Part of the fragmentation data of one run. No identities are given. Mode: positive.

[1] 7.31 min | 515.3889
117.0972 [24], 177.1153 [21], 198.0695 [24], 233.0710 [45], 240.1495 [21], 251.1203 [23], 405.2891 [21], 418.2188 [22], 438.2999 [24], 456.3383 [25], 464.3965 [21], 508.2296 [24], 513.8568 [26], 515.3893 [100]

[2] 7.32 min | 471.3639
133.0862 [19], 191.9726 [23], 261.1046 [22], 261.1558 [24], 262.1109 [21], 294.9834 [19], 307.1152 [21], 310.3080 [24], 352.2456 [20], 353.2912 [22], 456.3470 [23], 469.3498 [22], 469.3800 [19], 471.3665 [100]

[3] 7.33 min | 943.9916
178.1196 [66], 254.1034 [47], 293.0369 [48], 317.1822 [60], 353.2277 [47], 353.2704 [70], 393.9860 [48], 414.1873 [51], 427.2335 [58], 508.3620 [46], 521.2930 [47], 637.3949 [46], 716.8417 [50], 943.9927 [100]

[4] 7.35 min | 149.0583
113.0578 [91], 149.0598 [100]

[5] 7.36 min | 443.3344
123.1149 [34], 182.9978 [34], 225.1585 [43], 228.1277 [49], 237.2070 [37], 240.0849 [37], 253.1757 [46], 301.1481 [36], 320.2061 [42], 333.3488 [49], 362.1920 [43], 374.2397 [34], 385.1762 [36], 443.3348 [100]

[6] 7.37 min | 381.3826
177.1260 [59], 179.0549 [56], 190.9492 [52], 219.1725 [100], 243.2033 [59], 262.1463 [54], 267.1526 [52], 285.0262 [57], 321.2422 [56], 352.8690 [56], 363.2371 [57], 379.1403 [59], 379.3478 [59], 381.3824 [92]

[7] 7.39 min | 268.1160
86.0352 [19], 86.0647 [25], 101.0588 [25], 151.1619 [23], 172.1033 [21], 186.1119 [29], 187.1159 [18], 191.1223 [19], 191.8156 [22], 209.1181 [23], 211.2006 [18], 227.1317 [21], 247.2225 [24], 268.1151 [100]

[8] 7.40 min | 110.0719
77.9998 [49], 88.0012 [80], 96.0109 [98], 96.0655 [57], 97.0286 [75], 98.0122 [49], 108.0142 [68], 110.0711 [100]

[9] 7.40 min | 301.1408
111.1150 [68], 133.0816 [79], 145.0919 [77], 177.1021 [49], 187.0135 [70], 217.0906 [44], 228.0916 [49], 229.1437 [49], 260.0516 [51], 265.0514 [55], 283.1709 [100], 286.1450 [54], 298.6896 [49], 301.1389 [57]

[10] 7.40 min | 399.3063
175.1417 [40], 219.1695 [38], 223.1255 [44], 239.2353 [43], 249.0390 [50], 286.1920 [41], 291.2934 [43], 325.3066 [40], 337.3171 [42], 369.1034 [45], 374.1972 [53], 397.1492 [38], 397.2879 [55], 399.3066 [100]

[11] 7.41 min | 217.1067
80.9437 [18], 110.0716 [15], 158.0088 [16], 158.0813 [14], 158.1538 [12], 161.0877 [12], 198.1228 [12], 200.1119 [9], 201.1285 [16], 205.8819 [7], 206.8015 [6], 217.1049 [100]

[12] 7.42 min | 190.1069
87.0414 [61], 105.0123 [49], 116.9746 [57], 130.0869 [98], 131.0823 [30], 133.0977 [41], 134.0950 [49], 135.9687 [47], 172.0845 [43], 190.1045 [100]

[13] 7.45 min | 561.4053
99.0840 [44], 117.0890 [59], 119.0893 [46], 175.1335 [37], 233.0807 [41], 233.1763 [42], 262.1979 [37], 276.0190 [40], 325.7515 [43], 337.2114 [36], 363.1613 [42], 546.5213 [35], 559.3425 [46], 559.4141 [100]

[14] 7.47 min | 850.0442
219.0194 [39], 271.9251 [34], 314.9870 [38], 343.9624 [34], 416.0708 [31], 474.8705 [32], 513.2260 [35], 573.9781 [32], 734.8441 [36], 807.9999 [100], 809.0102 [40], 841.8397 [43], 846.4377 [43], 850.0489 [34]

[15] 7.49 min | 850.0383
118.0954 [27], 207.0732 [26], 254.0907 [25], 321.2422 [28], 393.9701 [28], 535.3264 [28], 563.9698 [28], 635.8797 [26], 675.9846 [59], 676.9856 [25], 711.8359 [26], 807.9971 [100], 809.1271 [28], 850.0427 [58]

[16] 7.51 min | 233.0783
87.0445 [19], 96.0831 [19], 105.0714 [15], 107.0720 [10], 109.0935 [21], 130.0917 [20], 154.9895 [15], 165.9282 [10], 172.0967 [25], 173.0944 [12], 175.0839 [14], 195.1259 [1], 233.0792 [100]

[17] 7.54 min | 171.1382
86.0593 [38], 126.1000 [38], 127.0484 [33], 135.0800 [33], 152.0899 [28], 163.1230 [39], 171.1401 [100]

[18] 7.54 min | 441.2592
133.0863 [19], 155.0538 [23], 207.2050 [20], 244.0444 [24], 272.1450 [21], 280.2599 [21], 308.1964 [19], 403.3505 [18], 406.3348 [19], 407.2611 [18], 423.0634 [19], 427.2531 [21], 439.3456 [20], 441.2618 [100]

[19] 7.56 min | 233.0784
87.0454 [11], 88.0516 [6], 99.0484 [9], 150.0786 [9], 153.0894 [8], 157.9889 [7], 172.0958 [23], 173.1018 [9], 179.1081 [11], 188.0237 [7], 190.1095 [9], 202.1053 [3], 215.0945 [7], 233.0782 [100]

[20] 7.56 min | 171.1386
87.0480 [54], 87.0878 [21], 145.9617 [41], 155.1107 [46], 163.8042 [4], 171.1408 [100]

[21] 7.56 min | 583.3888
88.0031 [18], 117.0929 [18], 186.1240 [19], 234.1853 [19], 268.1094 [19], 301.7108 [19], 310.0000 [19], 337.1006 [24], 353.1829 [19], 365.1342 [29], 439.3539 [21], 581.2606 [18], 581.4187 [19], 583.3881 [100]

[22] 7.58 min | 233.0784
86.0943 [11], 87.0480 [12], 150.0981 [9], 156.1028 [13], 156.9908 [9], 161.0852 [11], 172.0961 [18], 173.0973 [23], 190.0930 [12], 190.1134 [13], 193.0816 [13], 215.0886 [10], 217.0906 [11], 233.0784 [100]

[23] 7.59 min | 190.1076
87.0451 [37], 119.0502 [32], 130.0838 [22], 131.0846 [30], 149.9564 [27], 150.1005 [25], 165.9845 [25], 190.1055 [100]

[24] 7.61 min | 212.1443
95.0529 [12], 97.0648 [30], 99.0484 [18], 105.0307 [13], 106.0335 [11], 125.9861 [23], 130.0854 [12], 149.0593 [100], 152.1119 [15], 170.0978 [22], 177.0969 [25], 195.1259 [11], 196.1381 [26], 212.1464 [18]

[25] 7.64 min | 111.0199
79.0004 [100], 97.0110 [83], 97.9965 [71], 102.8698 [13], 109.0208 [84]

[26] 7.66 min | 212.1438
105.0368 [30], 106.0355 [35], 113.1382 [32], 123.1171 [33], 130.0868 [35], 135.1053 [23], 149.0606 [33], 150.0576 [52], 151.0080 [34], 153.0795 [41], 170.0951 [32], 184.0887 [36], 195.1187 [26], 212.1457 [100]

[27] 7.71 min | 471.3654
153.0673 [12], 171.1132 [12], 171.9908 [11], 183.1055 [11], 233.0853 [12], 234.0799 [11], 240.0819 [15], 255.1060 [11], 261.1084 [16], 267.1500 [13], 278.9501 [12], 397.1654 [12], 469.3796 [11], 471.3642 [100]

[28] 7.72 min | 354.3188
99.0622 [50], 99.0800 [25], 133.1000 [21], 145.1024 [28], 147.0796 [29], 172.0951 [23], 179.1055 [21], 185.0936 [19], 296.2871 [22], 331.3003 [31], 332.3009 [46], 333.3044 [23], 337.2698 [22], 354.3186 [100]

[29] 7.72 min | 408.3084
97.0991 [34], 186.0633 [36], 192.1320 [39], 203.1865 [39], 207.1563 [33], 221.1729 [66], 250.1773 [100], 251.1793 [40], 261.1141 [33], 266.1774 [53], 336.8355 [40], 338.3572 [37], 350.3415 [39], 406.2991 [43]

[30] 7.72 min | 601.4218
117.0919 [100], 133.0885 [38], 175.1339 [62], 186.1263 [79], 206.1417 [41], 215.1395 [61], 261.1058 [40], 273.1797 [76], 304.1158 [40], 331.2024 [42], 365.1369 [64], 389.2569 [53], 390.2565 [41], 418.7804 [40]

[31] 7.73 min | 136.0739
94.0650 [17], 136.0730 [100]

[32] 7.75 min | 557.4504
157.1828 [4], 196.1326 [3], 215.1733 [3], 253.0239 [3], 255.1251 [3], 260.0775 [3], 264.7539 [3], 301.2109 [100], 302.2152 [23], 303.1561 [4], 362.3473 [3], 421.2945 [4], 497.0908 [3], 499.2297 [3]

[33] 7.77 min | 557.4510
84.0515 [8], 86.1036 [7], 87.0442 [7], 127.0798 [7], 133.0863 [13], 245.1389 [8], 258.1669 [8], 301.2125 [100], 301.2596 [9], 302.2105 [14], 303.2175 [7], 464.2641 [9], 519.3047 [9], 554.4563 [10]

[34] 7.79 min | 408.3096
81.0189 [43], 109.0935 [27], 164.1046 [38], 178.1214 [27], 196.0853 [30], 206.1488 [67], 220.1668 [59], 221.1760 [100], 250.1774 [77], 251.1817 [42], 266.1757 [43], 344.2873 [29], 362.2982 [40], 406.3232 [56]

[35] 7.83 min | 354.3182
81.0755 [23], 99.0643 [26], 103.0776 [20], 112.0811 [20], 113.0303 [20], 113.0795 [45], 189.1184 [21], 329.9958 [22], 331.3022 [100], 332.3062 [73], 333.3066 [28], 349.3093 [39], 352.3388 [29], 354.3163 [88]

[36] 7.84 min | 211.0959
105.0354 [100], 124.1118 [50], 130.0862 [41], 134.0605 [48], 135.0984 [31], 140.0443 [57], 149.0616 [65], 152.0922 [33], 165.1351 [47], 167.0645 [34], 175.0996 [42], 191.9561 [56], 193.1285 [42], 195.1275 [47]

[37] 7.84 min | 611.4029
81.0314 [30], 117.0929 [23], 185.1178 [21], 215.1440 [22], 217.0466 [29], 224.0739 [48], 297.0460 [23], 301.2723 [22], 336.1570 [29], 389.2566 [36], 505.3385 [37], 518.2287 [26], 609.3323 [38], 611.4112 [100]

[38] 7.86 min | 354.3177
98.1068 [27], 99.0600 [47], 111.0629 [25], 111.1202 [26], 113.0764 [50], 123.1194 [31], 125.1351 [27], 131.0852 [25], 226.2070 [25], 331.3014 [89], 332.3107 [34], 349.3338 [29], 352.3353 [28], 354.3183 [100]

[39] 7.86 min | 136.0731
135.0407 [24], 135.0672 [21], 135.0869 [16], 136.0314 [26], 136.0730 [100]

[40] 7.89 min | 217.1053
100.9870 [26], 101.0550 [28], 111.0794 [21], 116.0690 [27], 155.1058 [25], 156.9967 [37], 159.0979 [24], 172.0972 [25], 174.0646 [29], 181.1227 [21], 187.1251 [25], 208.1275 [33], 215.0858 [29], 217.1056 [100]

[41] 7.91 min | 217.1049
118.0868 [21], 133.9270 [23], 151.9427 [20], 156.0630 [21], 158.0721 [22], 178.1010 [20], 189.1161 [14], 190.0766 [16], 191.1251 [15], 204.7851 [8], 217.1050 [100]

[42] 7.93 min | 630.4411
117.0905 [93], 118.0962 [61], 120.0785 [33], 175.1318 [38], 186.1240 [100], 215.1435 [44], 233.1781 [59], 244.1659 [57], 273.1232 [36], 302.2014 [48], 331.2359 [45], 477.3347 [32], 621.4244 [36], 628.4744 [33]

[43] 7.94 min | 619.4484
115.0796 [30], 117.0910 [52], 137.1046 [30], 175.1338 [49], 176.1404 [28], 204.1511 [24], 233.1753 [100], 262.1944 [30], 273.2086 [30], 291.2343 [28], 291.7144 [25], 309.2233 [27], 320.7436 [25], 619.4421 [29]

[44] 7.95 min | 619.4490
108.0866 [39], 117.0896 [100], 204.1597 [80], 205.9048 [48], 233.1786 [40], 234.1762 [42], 245.1544 [40], 262.1850 [40], 337.1211 [42], 348.2383 [44], 407.2931 [45], 616.5269 [50], 616.5692 [50], 617.4260 [55]

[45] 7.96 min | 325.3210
93.0688 [50], 143.1054 [43], 175.1339 [39], 201.1853 [43], 234.1153 [38], 264.1396 [47], 265.1454 [41], 266.2570 [56], 267.1494 [44], 267.2766 [59], 283.2635 [43], 304.2926 [45], 323.3034 [41], 325.3210 [100]

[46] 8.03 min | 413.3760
105.0693 [45], 121.9637 [39], 130.0974 [50], 152.1485 [40], 219.1767 [42], 226.9489 [41], 239.1891 [39], 268.1123 [43], 295.1402 [39], 301.2134 [39], 343.2473 [46], 394.3527 [48], 395.3622 [100], 413.3702 [88]

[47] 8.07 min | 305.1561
112.9204 [22], 132.1018 [45], 139.0368 [34], 164.0766 [37], 165.1658 [34], 195.1675 [35], 203.1496 [33], 224.0858 [44], 238.0744 [38], 245.1264 [38], 303.1457 [31], 305.1553 [100]

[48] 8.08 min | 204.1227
86.1054 [38], 130.0872 [30], 137.9861 [26], 149.0234 [27], 162.9681 [18], 165.1249 [25], 182.2240 [17], 185.1098 [27], 204.1244 [100]

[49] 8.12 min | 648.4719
108.0850 [60], 115.0757 [36], 117.0912 [100], 137.1104 [33], 157.1229 [55], 163.1508 [39], 175.1328 [63], 204.1541 [49], 233.1734 [75], 262.1934 [51], 291.2120 [56], 312.2992 [43], 337.1070 [49], 645.6230 [38]

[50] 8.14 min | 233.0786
87.0469 [8], 129.0236 [6], 135.0895 [7], 139.1189 [8], 164.0333 [8], 167.1417 [10], 169.0596 [9], 172.0958 [23], 172.1316 [10], 175.0997 [10], 176.1008 [10], 191.1252 [7], 192.1463 [8], 233.0794 [100]

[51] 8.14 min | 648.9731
101.0970 [35], 108.0861 [55], 115.0741 [43], 117.0913 [47], 137.1060 [31], 175.1334 [44], 208.1046 [29], 231.1617 [30], 233.1742 [100], 261.1109 [30], 291.2137 [29], 311.2863 [29], 646.6239 [32], 647.2703 [32]

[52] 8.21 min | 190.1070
87.0435 [82], 104.8494 [27], 120.0785 [25], 130.0858 [59], 134.0720 [41], 135.0707 [30], 148.0976 [40], 171.0999 [40], 172.0846 [45], 190.1047 [100]

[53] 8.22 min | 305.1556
107.0185 [27], 164.9078 [21], 178.0878 [32], 209.1153 [27], 216.1893 [13], 220.0685 [17], 242.1162 [23], 253.8563 [25], 257.1072 [18], 272.1515 [14], 288.1834 [18], 289.1529 [6], 303.1162 [23], 305.1563 [100]

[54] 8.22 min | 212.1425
105.0327 [87], 119.0589 [51], 130.0854 [36], 134.0881 [29], 135.0198 [49], 149.0628 [53], 150.0626 [41], 152.0653 [24], 168.0400 [53], 185.1449 [60], 194.1024 [42], 195.0953 [39], 195.1231 [31], 212.1420 [100]

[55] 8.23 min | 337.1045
80.9472 [6], 115.0728 [4], 156.0753 [5], 169.1008 [5], 184.0724 [6], 187.0950 [5], 255.7158 [5], 272.0332 [5], 279.1889 [5], 294.3041 [5], 304.0635 [5], 305.1426 [6], 306.2863 [6], 337.1053 [100]

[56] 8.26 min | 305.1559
107.9667 [22], 109.0976 [20], 113.0557 [22], 120.9887 [15], 176.0981 [16], 180.0992 [21], 220.0623 [17], 263.1935 [17], 265.1938 [21], 289.1765 [21], 295.2532 [20], 303.1295 [15], 303.1836 [17], 305.1578 [100]

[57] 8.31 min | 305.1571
107.0699 [17], 152.1314 [15], 157.1228 [13], 178.1328 [16], 201.0946 [12], 213.0929 [13], 219.1754 [16], 258.1187 [12], 263.0902 [26], 264.0844 [14], 285.2779 [14], 289.1696 [12], 303.1365 [14], 305.1587 [100]

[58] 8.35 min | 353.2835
97.0462 [28], 113.0790 [38], 117.0736 [41], 124.0853 [36], 143.1173 [28], 147.0832 [34], 155.1256 [32], 163.1509 [33], 285.0061 [29], 308.3254 [34], 313.2908 [63], 331.3033 [100], 351.3355 [38], 353.2824 [38]

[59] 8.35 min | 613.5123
168.1044 [12], 207.0294 [12], 225.0435 [11], 233.0852 [14], 267.0014 [11], 273.2645 [12], 282.0500 [12], 312.3091 [18], 329.2443 [100], 330.2466 [32], 371.1060 [11], 606.9429 [13], 611.9050 [18], 613.5164 [21]

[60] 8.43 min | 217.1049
87.0432 [18], 107.0472 [20], 135.9269 [13], 144.1064 [18], 157.0680 [15], 158.0825 [18], 159.0906 [14], 171.0870 [13], 172.0923 [20], 176.0822 [26], 201.1143 [21], 217.1064 [100]

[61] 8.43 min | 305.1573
85.0642 [22], 95.0839 [16], 107.0904 [15], 123.0421 [21], 136.0683 [18], 201.1425 [18], 244.1280 [23], 249.1381 [22], 271.0929 [19], 285.2745 [20], 288.1461 [16], 303.1021 [24], 303.1354 [16], 305.1564 [100]

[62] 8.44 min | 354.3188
99.0622 [25], 113.0816 [22], 121.0302 [21], 127.0953 [22], 141.1664 [26], 157.1303 [27], 247.8825 [28], 258.2017 [22], 286.1651 [25], 314.2913 [22], 331.2995 [100], 332.3040 [36], 352.1888 [22], 354.3181 [86]

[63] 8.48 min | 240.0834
89.0750 [22], 99.1199 [29], 135.0868 [25], 140.9539 [26], 158.0829 [59], 163.0763 [49], 168.1173 [39], 172.0972 [100], 180.0672 [26], 199.0979 [25], 215.9847 [24], 221.9836 [29], 222.1258 [30], 240.0819 [70]

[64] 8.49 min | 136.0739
135.0058 [21], 135.0903 [23], 135.9710 [10], 135.9918 [5], 136.0231 [20], 136.0731 [100], 136.1116 [15]

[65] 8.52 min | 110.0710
92.0053 [34], 110.0705 [100]

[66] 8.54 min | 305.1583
125.1349 [22], 161.0799 [16], 162.0149 [16], 181.9903 [21], 212.2403 [14], 223.0034 [13], 244.1557 [19], 249.1328 [11], 265.1353 [9], 285.2709 [15], 303.1321 [14], 303.1625 [16], 303.2006 [12], 305.1550 [100]

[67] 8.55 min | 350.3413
136.0821 [38], 179.1424 [30], 227.2843 [27], 235.1717 [25], 238.2489 [32], 245.1042 [32], 262.0945 [25], 267.1104 [28], 284.8916 [29], 294.1265 [29], 307.2611 [35], 340.9708 [32], 348.3676 [37], 350.3439 [100]

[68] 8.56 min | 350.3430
97.0638 [27], 107.0842 [34], 109.1017 [74], 139.9877 [26], 167.1159 [29], 169.0878 [30], 175.1495 [29], 233.0819 [27], 305.2572 [27], 311.2927 [30], 333.2905 [32], 334.2967 [28], 347.7485 [29], 350.3405 [100]

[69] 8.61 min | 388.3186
80.9508 [14], 105.0673 [13], 131.0686 [16], 149.0247 [32], 167.0363 [13], 185.8895 [12], 190.8970 [13], 233.2460 [18], 281.8196 [12], 322.9120 [13], 342.3183 [22], 362.3091 [15], 386.2928 [20], 388.3179 [100]

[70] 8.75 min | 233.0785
87.0433 [6], 130.0895 [6], 148.1001 [6], 149.1375 [5], 151.0862 [6], 158.0864 [8], 172.0983 [14], 173.1242 [7], 175.0602 [5], 177.0519 [6], 191.1261 [5], 216.1397 [7], 217.0819 [9], 233.0792 [100]

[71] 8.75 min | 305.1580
80.9527 [11], 156.0904 [16], 169.0518 [18], 176.2117 [9], 183.2104 [12], 190.1315 [14], 219.1491 [9], 229.0897 [14], 236.1671 [14], 261.1045 [13], 262.1239 [13], 265.1131 [12], 303.1395 [22], 305.1576 [100]

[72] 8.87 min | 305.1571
82.9450 [9], 121.0981 [14], 134.9991 [10], 169.0492 [19], 169.1190 [15], 172.1003 [13], 187.1577 [19], 189.0638 [13], 200.8551 [9], 208.1217 [10], 245.1201 [11], 267.8718 [15], 303.1455 [9], 305.1555 [100]

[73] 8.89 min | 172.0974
86.0777 [46], 87.0470 [45], 158.8798 [19], 172.0946 [100]

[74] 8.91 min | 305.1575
107.9687 [8], 140.9020 [7], 161.1104 [8], 162.9071 [8], 163.0467 [9], 173.1529 [6], 186.1146 [10], 196.9603 [8], 213.0872 [6], 213.1162 [7], 264.1006 [9], 289.1866 [9], 303.1394 [14], 305.1570 [100]

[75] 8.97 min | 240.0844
87.0449 [43], 97.1050 [42], 101.1189 [41], 158.0838 [55], 159.0853 [40], 163.0747 [45], 172.0948 [100], 173.1006 [33], 183.0973 [32], 186.2204 [36], 193.0899 [40], 198.2207 [34], 223.0988 [31], 234.9069 [45]

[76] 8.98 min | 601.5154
85.1028 [20], 164.1173 [20], 185.1341 [15], 194.9981 [15], 217.1053 [19], 226.9461 [15], 243.1537 [20], 243.1816 [21], 251.1267 [15], 254.0939 [15], 306.8156 [19], 493.3123 [19], 542.3831 [15], 601.5140 [100]

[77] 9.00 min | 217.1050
90.9803 [12], 125.0839 [8], 136.0971 [11], 146.0866 [7], 158.0839 [9], 183.0811 [5], 188.0945 [7], 189.1020 [22], 194.8038 [1], 201.0664 [9], 217.1064 [100]

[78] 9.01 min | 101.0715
89.8215 [12], 101.0694 [100]

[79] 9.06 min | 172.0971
87.0440 [95], 110.0967 [44], 153.0697 [100]

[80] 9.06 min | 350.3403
123.1193 [13], 138.0422 [13], 139.0039 [12], 161.1079 [13], 165.1658 [13], 191.1883 [11], 206.0132 [12], 233.0803 [14], 269.1455 [14], 272.9851 [11], 277.1133 [13], 303.1179 [10], 348.2531 [10], 350.3402 [100]

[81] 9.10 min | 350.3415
90.9747 [14], 104.9492 [14], 123.1150 [29], 127.1066 [16], 179.1746 [14], 251.2339 [15], 271.1161 [15], 296.2996 [13], 304.2718 [18], 304.3065 [14], 308.3360 [19], 321.3243 [25], 348.1939 [17], 350.3419 [100]

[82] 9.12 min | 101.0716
101.0549 [18], 101.0719 [100], 101.1089 [17], 101.3009 [6]

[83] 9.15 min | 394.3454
134.0973 [16], 164.1504 [13], 166.0459 [13], 195.1258 [16], 226.0633 [14], 226.9535 [21], 227.1947 [14], 323.2587 [15], 349.3521 [15], 351.1493 [14], 351.3766 [14], 377.3344 [14], 392.3725 [18], 394.3477 [100]

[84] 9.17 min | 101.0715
100.7913 [27], 101.0734 [100], 101.1349 [27]

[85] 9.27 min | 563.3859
117.0910 [50], 186.1254 [47], 215.1596 [72], 233.0788 [62], 273.1820 [100], 302.2119 [46], 331.2157 [70], 341.7166 [49], 379.2328 [49], 380.2711 [49], 409.2594 [55], 431.3884 [49], 454.8357 [58], 525.3539 [62]

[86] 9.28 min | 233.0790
107.9708 [13], 110.0987 [10], 158.0787 [12], 162.1011 [13], 164.0637 [13], 172.0961 [24], 173.1005 [8], 174.0514 [12], 176.1218 [11], 190.1176 [13], 191.1332 [13], 191.8981 [15], 217.0671 [13], 233.0768 [100]

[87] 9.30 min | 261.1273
90.9746 [3], 101.0569 [4], 146.9505 [7], 157.1004 [3], 188.9680 [5], 200.2328 [8], 216.1220 [4], 219.1783 [4], 227.1257 [3], 232.1632 [6], 243.7492 [5], 244.1246 [5], 259.3019 [3], 261.1284 [100]

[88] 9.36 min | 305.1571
80.9455 [6], 145.0863 [5], 181.0932 [2], 182.1972 [5], 212.2320 [6], 270.2100 [7], 276.1314 [8], 303.1508 [8], 303.2323 [8], 305.1552 [100]

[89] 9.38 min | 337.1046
109.0997 [13], 111.1129 [11], 164.9564 [13], 170.1030 [12], 180.1741 [15], 207.0219 [11], 256.2600 [14], 270.9754 [12], 293.3059 [12], 296.1423 [11], 321.3244 [11], 335.1465 [13], 335.2465 [11], 337.1033 [100]

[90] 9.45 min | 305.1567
98.9335 [11], 164.0051 [10], 166.0509 [12], 167.0490 [11], 168.9948 [10], 180.1765 [9], 189.1182 [11], 195.9820 [9], 214.0284 [11], 220.0651 [11], 222.8522 [12], 288.1831 [9], 303.1793 [11], 305.1566 [100]

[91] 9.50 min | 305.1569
157.0631 [14], 164.9385 [2], 172.1029 [7], 219.1078 [9], 236.1579 [8], 237.0907 [8], 246.8602 [1], 247.0476 [10], 258.8188 [7], 276.1479 [12], 277.1730 [6], 303.1442 [13], 303.1768 [11], 305.1560 [100]

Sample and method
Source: Homo sapiens
Acquired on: maXis (Bruker Daltonics maXis series)
Preparation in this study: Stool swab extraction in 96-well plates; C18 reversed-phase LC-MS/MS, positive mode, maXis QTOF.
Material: human stool
Study: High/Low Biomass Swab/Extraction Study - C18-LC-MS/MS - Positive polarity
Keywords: HighBiomass, LowBiomass
Accession: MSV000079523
